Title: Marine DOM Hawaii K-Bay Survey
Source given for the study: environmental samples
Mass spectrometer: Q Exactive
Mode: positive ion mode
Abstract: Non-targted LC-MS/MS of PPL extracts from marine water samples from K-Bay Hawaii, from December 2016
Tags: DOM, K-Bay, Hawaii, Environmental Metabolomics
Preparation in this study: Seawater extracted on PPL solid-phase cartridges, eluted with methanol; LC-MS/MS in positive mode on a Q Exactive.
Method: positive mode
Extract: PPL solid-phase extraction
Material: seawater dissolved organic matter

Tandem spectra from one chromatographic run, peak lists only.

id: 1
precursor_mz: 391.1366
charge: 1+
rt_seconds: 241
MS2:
149.0235:999
391.1393:488
150.0267:107
167.0341:96
373.1297:83
374.1685:81
374.1267:79
327.1227:69
345.1354:68
373.1712:67

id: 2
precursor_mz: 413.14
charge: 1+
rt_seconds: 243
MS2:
379.1395:999
361.1284:739
333.1329:610
315.1220:533
351.1452:466
397.1536:409
257.1176:370
287.1272:365
379.1000:326
215.1073:325

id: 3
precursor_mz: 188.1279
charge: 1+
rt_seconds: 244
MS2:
170.1176:999
125.0961:442
107.0856:347
97.1012:303
135.0804:264
153.0911:221
142.1227:204
171.1208:156
83.0857:145
124.1121:137

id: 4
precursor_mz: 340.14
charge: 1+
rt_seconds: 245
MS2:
323.1126:999
277.1070:973
305.1017:873
322.1296:820
340.1409:770
231.1017:723
259.0957:656
295.1181:599
305.1379:593
323.1514:579

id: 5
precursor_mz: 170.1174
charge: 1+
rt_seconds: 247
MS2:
97.1012:999
125.0960:962
107.0855:948
83.0857:640
170.1175:633
124.1121:516
79.0544:419
135.0804:410
142.1226:317
153.0910:203

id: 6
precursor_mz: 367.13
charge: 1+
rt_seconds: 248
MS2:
349.1307:999
303.1219:932
350.1228:919
351.1458:759
87.0443:742
333.1332:717
304.1208:682
287.1274:591
215.1067:585
305.1383:578

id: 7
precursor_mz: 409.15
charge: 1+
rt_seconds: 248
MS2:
409.1479:999
391.1415:393
375.1469:347
345.1340:322
327.1229:283
373.1273:280
393.1600:278
392.1300:274
374.1211:252
392.1735:251

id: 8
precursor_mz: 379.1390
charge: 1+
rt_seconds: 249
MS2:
379.1385:999
361.1313:302
362.1206:195
315.1227:189
362.1637:189
333.1355:182
241.1226:152
287.1277:152
363.1477:138
334.1292:130

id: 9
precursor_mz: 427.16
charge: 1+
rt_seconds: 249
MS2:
393.1094:999
393.1632:981
329.1379:748
375.1034:727
375.1482:700
347.1509:685
347.1124:608
365.1208:600
301.1424:585
319.1180:459

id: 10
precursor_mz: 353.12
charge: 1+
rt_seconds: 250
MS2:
353.1215:999
335.1135:381
336.1453:378
337.1284:338
201.0908:280
319.1179:265
317.1391:255
291.1207:253
289.1078:249
215.1070:224

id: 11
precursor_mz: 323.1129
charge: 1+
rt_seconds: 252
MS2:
323.1108:999
306.1344:496
305.1021:268
305.1426:246
173.0962:228
260.1295:225
306.0986:222
278.1401:194
259.1316:189
277.1082:189

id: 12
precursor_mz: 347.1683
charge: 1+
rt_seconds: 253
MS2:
347.1680:999
185.1149:165
186.1185:18
316.1905:13
313.1276:12
330.1349:11
295.1176:9
95.0491:9
329.1416:8
83.0494:8

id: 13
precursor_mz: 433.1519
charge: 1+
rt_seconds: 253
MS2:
433.1495:999
416.1373:186
95.0492:182
415.1421:162
86.0964:152
416.1822:136
109.0650:134
121.0650:128
167.0699:111
163.0755:108

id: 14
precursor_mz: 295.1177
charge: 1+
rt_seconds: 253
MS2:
295.1158:999
278.1385:564
246.1128:343
231.1019:317
278.1031:314
203.1067:286
277.1045:283
264.1222:260
189.0907:253
232.0969:252

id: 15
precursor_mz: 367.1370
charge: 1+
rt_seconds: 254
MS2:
367.1381:999
333.1333:410
351.1456:369
350.1224:366
349.1306:365
303.1232:338
350.1653:275
287.1273:271
331.1170:255
285.1120:250

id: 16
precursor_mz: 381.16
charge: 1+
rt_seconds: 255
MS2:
381.1547:999
364.1415:700
363.1479:529
317.1387:484
257.1174:454
347.1495:448
345.1344:421
365.1196:421
299.1277:386
347.1162:375

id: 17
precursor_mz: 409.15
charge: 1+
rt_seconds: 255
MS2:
409.1468:999
393.1584:355
375.1450:354
392.1314:344
391.1387:340
345.1346:318
327.1223:238
329.1384:234
363.1463:231
283.1321:204

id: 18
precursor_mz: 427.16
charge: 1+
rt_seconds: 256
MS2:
393.1103:999
393.1619:852
375.1476:816
347.1497:730
329.1382:667
347.1116:572
301.1426:497
227.1068:493
365.1198:488
357.1328:440

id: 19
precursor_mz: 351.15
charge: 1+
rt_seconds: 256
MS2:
351.1449:999
334.1307:375
303.1336:342
333.1369:328
287.1279:307
241.1231:215
315.1233:197
305.1407:193
335.1523:190
245.1167:184

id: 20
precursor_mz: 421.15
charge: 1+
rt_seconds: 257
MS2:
421.1479:999
403.1382:196
359.1512:156
227.1067:136
357.1331:131
404.1765:126
405.1578:125
375.1468:120
86.0965:117
330.1363:112

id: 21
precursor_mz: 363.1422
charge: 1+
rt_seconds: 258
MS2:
363.1450:999
346.1302:283
345.1370:222
178.1337:220
229.1225:171
100.0755:170
119.0854:169
317.1396:166
318.1350:162
299.1276:153

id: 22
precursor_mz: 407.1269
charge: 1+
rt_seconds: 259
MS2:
407.1318:999
390.1614:195
389.1183:183
361.1288:167
389.1707:145
391.1368:133
315.1232:129
343.1181:129
371.1511:124
86.0966:118

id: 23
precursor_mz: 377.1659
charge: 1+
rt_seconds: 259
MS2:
377.1617:999
359.1530:216
360.1464:212
313.1440:175
313.1081:158
332.1515:153
83.0493:152
331.1536:139
86.0967:135
157.1011:130

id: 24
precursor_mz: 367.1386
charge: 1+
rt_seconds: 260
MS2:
367.1380:999
333.1336:448
351.1450:400
303.1229:392
349.1309:388
350.1638:358
350.1234:343
215.1069:311
331.1187:285
287.1277:284

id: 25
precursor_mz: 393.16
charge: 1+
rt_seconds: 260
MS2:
393.1549:999
376.1403:380
375.1456:318
329.1385:255
377.1682:219
357.1360:209
311.1275:195
269.1169:188
330.1349:168
313.1439:166

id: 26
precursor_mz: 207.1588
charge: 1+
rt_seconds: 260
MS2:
84.9599:999
143.9969:383
131.1066:276
184.9695:216
102.9704:170
190.0858:165
149.0599:157
125.9865:151
140.1069:99
148.0753:68

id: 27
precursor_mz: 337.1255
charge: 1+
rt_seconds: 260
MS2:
337.1295:999
320.1498:338
320.1140:310
319.1194:301
291.1228:274
273.1136:217
245.1269:210
292.1193:202
173.0960:196
319.1570:191

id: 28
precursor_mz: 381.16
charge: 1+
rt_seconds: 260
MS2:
364.1398:999
363.1455:877
317.1384:805
347.1491:707
299.1266:687
365.1193:570
365.1629:534
301.1429:528
257.1172:528
345.1334:517

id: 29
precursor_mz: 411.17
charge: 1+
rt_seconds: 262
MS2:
411.1649:999
377.1214:727
331.1204:484
394.1523:480
349.1286:480
395.1302:444
331.1502:437
393.1581:421
359.1491:415
377.1661:412

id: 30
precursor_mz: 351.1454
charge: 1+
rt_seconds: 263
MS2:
336.1455:999
337.1274:679
289.1432:661
335.1502:655
335.1146:598
319.1209:580
229.1227:553
319.1472:517
317.1388:513
215.1064:509

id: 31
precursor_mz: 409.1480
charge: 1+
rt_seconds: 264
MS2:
409.1472:999
375.1451:332
391.1360:321
392.1297:305
345.1340:258
329.1382:245
393.1613:216
347.1501:213
299.1270:211
392.1801:207

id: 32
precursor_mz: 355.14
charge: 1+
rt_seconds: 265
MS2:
355.1360:999
321.1334:742
163.1330:665
339.1444:616
337.1282:494
291.1211:480
303.1221:476
275.1275:459
229.1236:405
257.1180:373

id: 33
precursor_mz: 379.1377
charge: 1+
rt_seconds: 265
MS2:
379.1383:999
361.1268:265
362.1656:220
362.1262:208
363.1458:190
315.1230:181
333.1337:178
361.1715:152
287.1284:132
269.1161:132

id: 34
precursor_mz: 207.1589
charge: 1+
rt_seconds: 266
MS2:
84.9599:999
131.1067:569
140.1070:513
143.9969:309
117.0911:187
125.9863:187
190.0858:178
184.9692:164
149.0599:156
98.0602:142

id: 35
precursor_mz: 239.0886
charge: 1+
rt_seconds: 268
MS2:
239.0892:999
179.1070:86
222.1482:85
119.0857:85
221.1147:83
133.1012:82
123.0208:80
222.1119:79
193.0857:79
107.0860:77

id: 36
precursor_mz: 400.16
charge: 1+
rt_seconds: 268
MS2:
365.1200:999
319.1181:795
383.1296:754
347.1136:674
365.1632:673
337.1283:619
347.1458:604
305.1013:509
319.1534:463
301.1061:463

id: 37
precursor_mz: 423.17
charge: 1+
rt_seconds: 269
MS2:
423.1664:999
405.1598:465
389.1162:425
406.1471:399
387.1459:340
389.1690:322
407.1717:307
343.1161:300
361.1687:281
227.1075:278

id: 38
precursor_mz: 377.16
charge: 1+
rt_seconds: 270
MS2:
377.1612:999
360.1487:277
359.1530:272
313.1442:169
215.1066:154
332.1530:153
225.1279:146
341.1394:133
331.1558:132
359.1127:130

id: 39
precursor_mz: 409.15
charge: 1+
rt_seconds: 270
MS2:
409.1458:999
375.1443:377
391.1357:342
392.1309:304
393.1570:286
347.1504:263
327.1224:248
329.1379:233
346.1310:222
345.1347:210

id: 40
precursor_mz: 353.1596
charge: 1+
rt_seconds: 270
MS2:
353.1592:999
336.1461:765
289.1433:526
335.1477:497
319.1174:459
337.1278:444
319.1542:428
229.1219:425
290.1417:412
215.1071:402

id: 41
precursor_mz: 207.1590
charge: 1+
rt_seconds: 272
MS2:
131.1067:999
84.9598:644
143.9969:250
102.9702:128
125.9862:127
184.9694:125
132.1098:124
149.0598:119
117.0910:108
190.0855:65

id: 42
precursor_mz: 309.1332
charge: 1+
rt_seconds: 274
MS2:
309.1319:999
292.1182:501
136.0759:392
291.1231:313
203.1068:282
292.1548:281
245.1169:276
264.1214:250
175.1120:233
217.1217:229

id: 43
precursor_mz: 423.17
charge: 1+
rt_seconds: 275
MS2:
423.1670:999
405.1573:287
359.1497:285
406.1490:280
389.1180:227
371.1507:225
407.1343:217
343.1537:216
387.1443:191
361.1665:182

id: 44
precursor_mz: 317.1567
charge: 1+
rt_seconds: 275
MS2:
317.1570:999
185.1149:179
186.1182:20

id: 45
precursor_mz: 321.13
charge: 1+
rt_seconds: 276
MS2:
321.1335:999
304.1198:242
276.1244:230
304.1558:224
215.1065:223
303.1265:217
159.1166:194
229.1222:161
145.1013:156
173.0964:152

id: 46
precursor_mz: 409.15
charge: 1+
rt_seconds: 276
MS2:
409.1449:999
393.1581:374
391.1374:340
375.1432:304
329.1385:286
299.1267:279
392.1313:250
357.1336:247
345.1340:245
347.1499:228

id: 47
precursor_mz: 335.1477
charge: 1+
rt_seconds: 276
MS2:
335.1493:999
89.0598:367
307.1422:346
289.1356:334
318.1351:319
317.1407:306
271.1327:275
191.0582:258
226.1071:245
290.1375:242

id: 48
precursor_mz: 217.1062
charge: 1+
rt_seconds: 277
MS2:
155.0704:999
173.0810:883
111.0441:672
217.1072:630
129.0546:193
83.0493:184
101.0598:169
156.0740:123
89.0598:115
174.0842:109

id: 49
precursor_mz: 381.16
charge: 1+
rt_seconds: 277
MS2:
317.1386:999
347.1487:881
364.1416:868
365.1617:821
363.1457:820
347.1154:769
229.1230:692
301.1435:654
329.1383:608
318.1381:600

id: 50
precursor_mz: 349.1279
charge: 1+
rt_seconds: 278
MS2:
349.1270:999
332.1516:282
331.1539:206
331.1200:201
285.1484:173
332.1141:158
303.1241:155
243.1009:144
285.1115:135
159.1171:135

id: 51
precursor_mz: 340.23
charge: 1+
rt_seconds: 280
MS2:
305.1378:999
277.1070:985
305.1017:904
231.1015:847
259.1331:813
323.1107:738
277.1429:722
163.1328:709
323.1479:701
295.1167:665

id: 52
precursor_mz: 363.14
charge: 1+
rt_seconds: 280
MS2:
363.1434:999
346.1295:283
346.1686:278
299.1274:268
345.1340:265
317.1390:237
318.1362:190
257.1174:175
345.1742:165
271.1327:163

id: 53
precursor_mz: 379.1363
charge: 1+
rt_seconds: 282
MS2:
379.1373:999
361.1267:392
187.1440:320
315.1225:287
333.1328:271
362.1229:241
363.1433:230
361.1721:210
89.0598:204
343.1210:202

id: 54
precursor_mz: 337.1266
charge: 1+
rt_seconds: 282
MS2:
337.1270:999
320.1508:380
319.1563:319
245.1159:312
319.1206:309
291.1226:303
320.1144:290
157.1014:265
321.1341:265
273.1142:261

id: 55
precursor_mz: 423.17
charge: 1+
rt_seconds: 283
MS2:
423.1672:999
405.1551:455
389.1177:404
359.1472:371
406.1497:362
387.1456:359
253.1231:331
389.1660:327
299.1268:316
271.1325:285

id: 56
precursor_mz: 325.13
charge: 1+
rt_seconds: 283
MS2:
325.1261:999
163.1332:930
309.1328:605
205.1227:553
291.1224:533
89.0599:531
307.1181:521
279.1228:519
308.1147:511
261.1115:464

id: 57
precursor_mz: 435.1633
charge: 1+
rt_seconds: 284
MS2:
435.1695:999
417.1540:296
371.1500:281
418.1452:269
209.1651:263
210.1484:254
100.1122:247
399.1477:193
419.1339:179
111.0442:173

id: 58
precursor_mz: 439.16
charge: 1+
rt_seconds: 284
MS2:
359.1497:999
405.1587:930
387.1446:728
313.1425:717
423.1701:681
341.1390:651
405.1151:520
376.1406:512
357.1324:504
253.1232:503

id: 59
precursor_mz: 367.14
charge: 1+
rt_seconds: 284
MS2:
367.1379:999
333.1335:560
351.1452:555
303.1227:490
349.1289:461
350.1625:422
287.1275:397
305.1377:396
257.1168:366
243.1381:342

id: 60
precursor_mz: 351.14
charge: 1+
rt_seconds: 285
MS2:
351.1435:999
287.1277:402
333.1350:373
334.1299:312
305.1381:255
245.1166:216
241.1239:214
334.1678:208
306.1350:208
269.1171:207

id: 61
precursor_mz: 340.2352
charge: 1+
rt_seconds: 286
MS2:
305.1378:999
323.1494:955
323.1120:903
163.1329:855
231.1011:821
277.1096:782
305.1009:758
259.1323:756
277.1391:690
217.0863:627

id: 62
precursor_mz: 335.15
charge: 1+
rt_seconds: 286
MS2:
335.1489:999
89.0598:338
318.1358:290
317.1390:226
133.0860:205
229.1222:169
157.1011:169
271.1328:168
173.0956:167
215.1075:151

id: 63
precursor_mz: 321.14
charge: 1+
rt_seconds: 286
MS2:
303.1272:999
257.1168:809
304.1542:749
215.1058:713
304.1223:674
275.1284:672
157.1018:615
303.1606:578
185.1329:537
229.1225:533

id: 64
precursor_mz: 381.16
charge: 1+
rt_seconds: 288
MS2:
363.1460:999
364.1401:786
365.1618:782
347.1488:766
301.1425:744
347.1121:702
317.1386:658
345.1338:652
229.1220:575
271.1326:568

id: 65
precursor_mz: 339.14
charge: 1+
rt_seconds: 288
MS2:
339.1427:999
322.1313:499
275.1279:478
305.1378:412
321.1352:378
323.1491:361
303.1219:339
173.0957:310
229.1226:301
294.1348:300

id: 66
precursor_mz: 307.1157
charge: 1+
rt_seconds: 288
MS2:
307.1172:999
290.1402:300
164.0708:243
159.1167:241
289.1458:235
145.1012:227
289.1099:217
290.1038:211
243.1374:208
124.0757:203

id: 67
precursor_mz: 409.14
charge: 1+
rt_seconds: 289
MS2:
409.1440:999
247.0847:556
375.1453:461
393.1544:351
347.1492:330
219.0887:329
329.1383:319
345.1339:310
391.1354:301
392.1804:261

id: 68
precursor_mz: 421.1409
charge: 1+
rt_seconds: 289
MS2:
421.1428:999
403.1414:189
404.1362:166
405.1544:163
357.1709:143
109.0650:143
159.0804:140
403.1820:137
404.1768:133
341.1378:129

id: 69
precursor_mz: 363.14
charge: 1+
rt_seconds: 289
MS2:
363.1433:999
345.1347:312
299.1280:234
317.1380:187
271.1331:186
346.1289:179
346.1677:166
239.1067:157
211.1118:155
171.1171:149

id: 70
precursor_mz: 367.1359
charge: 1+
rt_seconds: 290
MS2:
367.1376:999
333.1335:504
349.1291:481
351.1443:416
303.1224:404
305.1381:329
229.1222:309
350.1640:302
287.1273:284
215.1068:278

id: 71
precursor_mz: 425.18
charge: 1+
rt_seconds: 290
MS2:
391.1362:999
425.1849:814
409.1482:811
363.1450:674
345.1335:612
299.1267:528
327.1227:513
373.1260:494
317.1384:487
301.1425:451

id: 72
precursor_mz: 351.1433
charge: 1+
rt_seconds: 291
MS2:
351.1432:999
333.1341:351
287.1279:274
334.1306:265
305.1383:221
245.1177:196
227.1073:190
259.1315:186
334.1671:183
335.1499:183

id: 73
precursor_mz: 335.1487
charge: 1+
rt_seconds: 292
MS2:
335.1493:999
318.1357:359
317.1390:335
289.1433:290
271.1329:286
290.1404:252
243.1373:242
229.1212:230
299.1272:219
157.1010:209

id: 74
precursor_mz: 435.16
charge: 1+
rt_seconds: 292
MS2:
418.1489:999
417.1560:946
371.1499:798
269.1190:755
399.1462:655
119.0854:626
147.0808:623
373.1646:576
223.1121:575
401.1228:575

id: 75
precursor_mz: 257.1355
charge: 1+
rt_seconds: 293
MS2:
257.1358:999
86.0966:70
123.0807:69
137.0965:66
107.0856:60
133.1012:58
226.1076:54
197.1297:50
179.1071:50
151.0755:48

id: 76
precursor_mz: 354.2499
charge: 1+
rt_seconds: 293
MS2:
337.1286:999
291.1223:941
319.1177:904
163.1331:758
273.1124:553
309.1333:516
203.1070:504
217.1229:484
337.1642:482
319.1539:470

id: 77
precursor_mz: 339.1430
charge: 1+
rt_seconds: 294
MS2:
339.1424:999
322.1299:503
321.1343:492
323.1494:436
275.1279:430
305.1380:401
215.1070:380
303.1231:367
261.1124:337
293.1392:331

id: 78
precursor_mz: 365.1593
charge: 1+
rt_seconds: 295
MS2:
365.1586:999
347.1506:516
348.1456:405
301.1431:392
343.1133:353
319.1547:323
241.1223:290
331.1542:281
283.1325:255
329.1384:230

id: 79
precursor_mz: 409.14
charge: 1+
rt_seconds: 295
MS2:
409.1419:999
375.1436:391
393.1557:385
329.1376:339
391.1347:304
347.1493:264
345.1340:251
357.1325:228
285.1477:225
392.1288:213

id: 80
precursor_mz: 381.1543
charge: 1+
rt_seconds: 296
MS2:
381.1531:999
347.1496:502
365.1617:486
317.1387:433
363.1454:358
319.1542:345
301.1427:343
364.1378:323
345.1331:317
329.1378:305

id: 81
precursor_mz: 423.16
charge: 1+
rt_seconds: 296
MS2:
423.1635:999
361.1682:301
389.1634:288
407.1789:276
405.1556:275
343.1545:268
359.1500:264
387.1424:249
299.1270:229
253.1221:224

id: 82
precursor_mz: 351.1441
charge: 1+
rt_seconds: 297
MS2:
351.1427:999
333.1342:316
287.1276:247
335.1494:246
305.1376:227
334.1296:215
241.1224:199
259.1312:197
243.1380:189
227.1065:178

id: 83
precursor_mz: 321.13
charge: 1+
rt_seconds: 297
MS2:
321.1326:999
215.1072:266
229.1225:241
304.1569:220
303.1248:200
257.1172:183
304.1197:163
303.1595:159
257.1533:155
171.1166:150

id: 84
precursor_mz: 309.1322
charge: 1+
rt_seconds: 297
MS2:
309.1317:999
246.1122:488
278.1385:412
245.1167:396
203.1069:340
161.0957:307
157.1011:306
292.1196:298
293.1389:296
264.1238:283

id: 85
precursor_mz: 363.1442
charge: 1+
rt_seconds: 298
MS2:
363.1429:999
345.1324:220
346.1319:175
346.1689:166
317.1391:160
171.1172:151
271.1330:142
299.1267:135
103.0391:131
95.0492:117

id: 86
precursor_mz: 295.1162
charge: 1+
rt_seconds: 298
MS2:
295.1153:999
163.1328:352
278.1391:351
231.1015:312
203.1065:301
189.0912:274
249.1113:272
231.1375:238
161.0965:237
119.0857:231

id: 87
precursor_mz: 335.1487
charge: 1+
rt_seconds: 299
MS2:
335.1471:999
317.1386:239
318.1349:206
271.1327:152
289.1444:142
229.1218:142
299.1278:131
243.1382:130
171.1176:122
287.1390:122

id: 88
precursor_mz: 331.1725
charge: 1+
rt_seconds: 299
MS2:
331.1724:999
185.1148:228
186.1184:24
100.0757:8

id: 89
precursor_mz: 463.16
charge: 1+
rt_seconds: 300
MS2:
95.0491:999
447.3480:946
317.1565:867
109.0649:803
185.1152:776
86.0964:756
175.0754:736
331.1744:719
339.1602:481
159.0805:466

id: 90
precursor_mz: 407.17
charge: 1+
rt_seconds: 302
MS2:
407.1694:999
389.1639:290
373.1248:207
390.1568:206
343.1551:189
362.1640:156
241.1216:155
283.1330:154
391.1389:151
255.1385:150

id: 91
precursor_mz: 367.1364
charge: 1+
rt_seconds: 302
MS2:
367.1371:999
351.1440:441
333.1334:425
349.1267:346
305.1383:292
287.1275:280
229.1227:267
257.1173:266
259.1332:259
303.1227:252

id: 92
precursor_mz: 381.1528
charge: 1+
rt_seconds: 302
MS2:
381.1529:999
347.1493:581
365.1601:524
301.1431:488
317.1378:452
363.1450:445
229.1222:354
319.1537:346
257.1173:327
329.1381:326

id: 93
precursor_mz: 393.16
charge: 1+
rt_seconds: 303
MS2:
375.1424:999
377.1634:770
376.1368:749
329.1382:702
331.1542:679
359.1490:669
283.1336:645
269.1168:593
347.1509:591
301.1430:570

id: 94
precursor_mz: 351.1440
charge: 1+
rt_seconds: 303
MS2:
351.1420:999
333.1335:360
335.1496:277
287.1276:250
305.1382:242
334.1660:223
317.1380:221
243.1384:200
334.1348:197
227.1066:189

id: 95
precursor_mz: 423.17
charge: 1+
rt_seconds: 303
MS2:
89.0598:999
389.1639:675
405.1552:583
406.1504:583
133.0859:575
359.1512:563
407.1783:522
343.1544:503
371.1491:434
389.1146:422

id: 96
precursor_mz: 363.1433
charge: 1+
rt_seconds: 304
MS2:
363.1428:999
346.1677:174
287.1392:170
345.1340:165
317.1381:160
299.1279:153
327.1225:136
123.0806:120
346.1301:116
211.1122:116

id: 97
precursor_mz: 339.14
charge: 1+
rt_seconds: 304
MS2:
339.1425:999
323.1487:440
321.1333:416
305.1378:393
99.0441:383
275.1272:364
322.1310:341
229.1225:310
215.1072:280
173.0963:278

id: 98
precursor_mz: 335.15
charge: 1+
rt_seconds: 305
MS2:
335.1479:999
289.1430:226
317.1396:211
318.1352:209
271.1326:187
257.1166:167
171.1168:161
243.1374:159
119.0856:157
229.1212:150

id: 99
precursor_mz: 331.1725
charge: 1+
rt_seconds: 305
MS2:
331.1726:999
185.1149:283
186.1182:32

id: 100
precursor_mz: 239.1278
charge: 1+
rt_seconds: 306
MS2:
239.1258:999
179.1070:639
221.1166:602
193.1222:597
161.0964:586
119.0854:493
133.1009:468
175.1110:465
107.0858:436
165.0911:425

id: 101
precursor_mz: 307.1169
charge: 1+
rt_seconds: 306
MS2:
307.1151:999
290.1399:166
289.1447:135
289.1075:126
157.1014:103
243.1391:103
215.1074:100
173.0964:99
199.1113:97
261.1099:96

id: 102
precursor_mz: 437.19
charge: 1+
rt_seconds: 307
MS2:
437.1872:999
403.1330:368
421.1449:287
357.1704:282
375.1390:276
107.0856:240
373.1658:225
313.1425:223
269.1169:212
109.0649:212

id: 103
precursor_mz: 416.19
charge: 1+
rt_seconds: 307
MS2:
381.1565:999
363.1433:797
335.1483:633
317.1374:549
353.1644:504
335.1111:495
275.1267:414
399.1429:411
321.1324:399
381.1159:370

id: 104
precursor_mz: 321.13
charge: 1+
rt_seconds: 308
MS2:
321.1319:999
303.1599:254
257.1537:227
303.1233:216
275.1279:192
257.1164:179
159.1167:177
173.0954:177
304.1190:174
187.1117:167

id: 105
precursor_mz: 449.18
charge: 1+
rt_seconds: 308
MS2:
86.0966:999
432.1706:901
93.0700:845
447.3472:808
105.0699:781
95.0491:746
367.1550:718
107.0858:618
135.0803:607
415.1798:423

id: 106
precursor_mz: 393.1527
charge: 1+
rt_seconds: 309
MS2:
393.1533:999
375.1426:314
329.1391:199
377.1622:184
359.1477:172
331.1541:168
357.1329:166
347.1491:155
376.1381:147
311.1273:144

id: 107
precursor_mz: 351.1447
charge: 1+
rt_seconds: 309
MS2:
351.1426:999
333.1332:350
335.1476:311
287.1277:274
334.1663:251
305.1378:230
317.1385:212
334.1326:210
241.1221:204
173.0961:203

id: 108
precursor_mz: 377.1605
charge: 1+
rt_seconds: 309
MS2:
377.1590:999
359.1513:240
313.1426:167
360.1466:151
331.1530:140
285.1476:107
341.1388:100
361.1671:100
211.1115:97
332.1518:94

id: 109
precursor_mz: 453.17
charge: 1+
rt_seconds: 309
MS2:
453.1697:999
419.1767:655
373.1671:620
401.1623:588
437.1916:506
224.1292:474
371.1493:450
419.1204:435
355.1544:426
373.1271:404

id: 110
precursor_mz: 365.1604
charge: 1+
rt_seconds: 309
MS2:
365.1588:999
343.1121:413
347.1512:412
348.1474:363
301.1436:349
283.1326:288
241.1222:273
329.1388:267
331.1546:258
215.1073:230

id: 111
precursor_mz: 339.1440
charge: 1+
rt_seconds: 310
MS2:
339.1415:999
323.1492:695
99.0441:508
305.1381:470
275.1276:453
321.1333:451
322.1302:433
163.1331:433
308.1477:354
229.1222:350

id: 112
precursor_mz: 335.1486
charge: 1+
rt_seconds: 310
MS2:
335.1474:999
287.1385:317
317.1389:244
289.1437:214
318.1358:194
229.1215:175
271.1334:170
157.1012:148
171.1174:128
215.1069:121

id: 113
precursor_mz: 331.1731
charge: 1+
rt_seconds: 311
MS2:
331.1727:999
185.1150:152
186.1181:21
297.1331:9
279.1231:7
291.1217:6
161.0960:5
251.1277:5
285.1483:5
109.0647:5

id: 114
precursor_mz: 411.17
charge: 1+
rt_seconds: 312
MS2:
377.1620:999
331.1543:836
359.1494:664
395.1754:645
377.1169:573
349.1647:479
313.1427:477
285.1477:435
395.1317:430
347.1507:429

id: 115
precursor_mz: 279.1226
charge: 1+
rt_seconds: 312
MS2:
279.1209:999
101.0599:312
261.1481:284
233.1158:274
257.0698:251
123.0804:238
261.1095:224
133.1013:216
119.0858:206
99.0441:202

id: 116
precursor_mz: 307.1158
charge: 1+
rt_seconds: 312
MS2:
307.1152:999
290.1397:248
289.1449:182
119.0856:171
187.1114:160
159.1172:157
157.1012:149
145.1013:147
243.1384:135
173.0958:134

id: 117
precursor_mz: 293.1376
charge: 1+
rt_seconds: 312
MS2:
293.1377:999
276.1240:398
248.1287:327
159.1169:254
247.1338:249
275.1307:245
187.1111:225
120.0807:216
229.1225:206
173.0957:197

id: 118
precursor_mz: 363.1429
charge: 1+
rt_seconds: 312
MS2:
363.1422:999
123.0806:204
346.1689:199
299.1276:192
271.1329:157
345.1340:152
347.1492:150
345.1702:139
346.1287:139
317.1385:138
